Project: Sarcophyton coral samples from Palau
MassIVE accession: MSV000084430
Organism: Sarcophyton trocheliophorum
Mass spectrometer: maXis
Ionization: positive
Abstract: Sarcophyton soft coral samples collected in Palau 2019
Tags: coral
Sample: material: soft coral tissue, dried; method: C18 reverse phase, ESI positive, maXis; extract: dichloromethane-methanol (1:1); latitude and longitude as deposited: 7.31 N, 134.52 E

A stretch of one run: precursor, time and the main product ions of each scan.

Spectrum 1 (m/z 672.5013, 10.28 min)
218.1310:3 352.2519:31 353.2565:8 416.2521:100 417.2556:29 418.2513:7 672.5001:18

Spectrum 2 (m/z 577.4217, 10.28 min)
90.9443:1 123.0871:1 174.1189:1 196.0753:1 282.2593:1 319.2271:1 321.1721:11 322.1781:2 323.1862:2 324.1860:1 339.1806:3 340.1887:1 341.1896:1 574.4439:1 575.4105:2 575.4633:2 577.4208:100

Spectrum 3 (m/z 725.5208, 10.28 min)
145.0689:2 151.1211:2 159.0915:3 173.1118:2 285.2289:3 313.2625:6 357.1904:3 369.2689:2 377.2989:6 447.2916:2 469.2754:19 470.2890:7 495.2693:3 497.3012:7 498.3035:3 531.4313:3 558.4794:9 559.4927:8 639.3718:2 658.5154:3 685.4351:9 686.4456:8 722.5016:7 722.6462:4 723.5220:3 723.6489:5 723.7106:2 725.5201:100

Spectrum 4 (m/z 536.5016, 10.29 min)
133.0717:5 250.2321:4 256.2473:6 262.2383:100 263.2425:21 264.2538:6 280.2489:17 281.2547:3 282.2668:17 299.2919:3

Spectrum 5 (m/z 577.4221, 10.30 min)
90.9431:1 93.0335:1 107.0523:1 111.0501:1 196.0731:5 251.1066:1 277.2005:1 282.2620:2 284.7958:2 299.1517:1 300.2985:1 321.1695:15 322.1734:3 322.2161:1 323.1869:4 325.2004:1 339.1813:8 340.1829:2 341.1937:1 574.5165:2 575.3727:2 575.4180:2 575.4592:4 577.4220:100

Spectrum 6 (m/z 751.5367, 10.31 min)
123.0884:1 177.1051:1 184.8690:1 226.9365:1 246.9884:1 277.1386:1 313.2655:1 314.2655:1 320.1369:1 367.3258:1 383.3624:1 441.2264:1 469.2783:2 475.3178:1 495.2914:5 496.2976:2 497.3054:13 498.3115:5 500.3710:1 523.3255:1 748.5229:1 749.0179:1 749.5588:2 749.6262:1 751.5369:100

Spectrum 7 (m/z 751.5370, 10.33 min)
139.0469:3 239.2202:2 262.2440:2 311.2399:2 313.2613:3 361.2616:2 384.3700:2 495.2932:6 496.2862:5 497.3066:17 498.3039:3 499.2957:2 579.3659:2 615.5102:3 681.5001:2 683.5392:2 694.5510:2 725.4694:2 748.5790:2 749.5611:5 751.5367:100

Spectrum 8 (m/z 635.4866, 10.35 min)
135.0877:2 145.0756:3 155.0632:3 179.0444:2 252.8630:3 295.1757:2 339.1516:2 353.2273:5 383.1372:12 579.4340:2 595.4646:2 606.6210:3 632.4922:6 632.5661:2 633.1502:9 633.3794:2 633.4821:6 635.4861:100

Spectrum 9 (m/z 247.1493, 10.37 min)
80.9123:12 83.0238:5 107.0304:8 124.0579:100 135.9407:19 148.0620:20 165.0903:6

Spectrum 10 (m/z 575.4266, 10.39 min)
119.0539:2 191.0051:3 200.9290:2 216.9052:2 275.1836:3 317.1937:2 321.1743:3 323.1876:5 337.1627:2 339.1865:3 351.1373:2 351.1783:5 352.1910:2 463.2970:20 464.3018:7 572.5068:3 573.3932:3 573.4419:7 573.5051:5 575.4276:100

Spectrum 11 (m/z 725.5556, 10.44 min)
337.2575:2 409.2669:2 419.2448:2 469.2531:1 469.3089:46 470.3135:12 593.5139:3 685.4355:6 686.4397:4 722.6517:2 723.5421:2 723.6694:4 725.5559:100

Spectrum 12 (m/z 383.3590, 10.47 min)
81.0345:14 95.0524:16 105.0383:17 107.0540:21 109.0706:52 119.0562:28 121.0723:29 123.0869:21 133.0752:10 135.0905:43 147.0912:100 148.0957:8 149.1061:24 150.1104:9 159.0907:10 161.1082:85 163.1248:18 173.1093:10 175.1231:16 189.1428:18 201.1449:21 203.1579:16 215.1620:16 217.1755:17 243.1932:11 341.1960:9 381.1763:9 383.3602:39
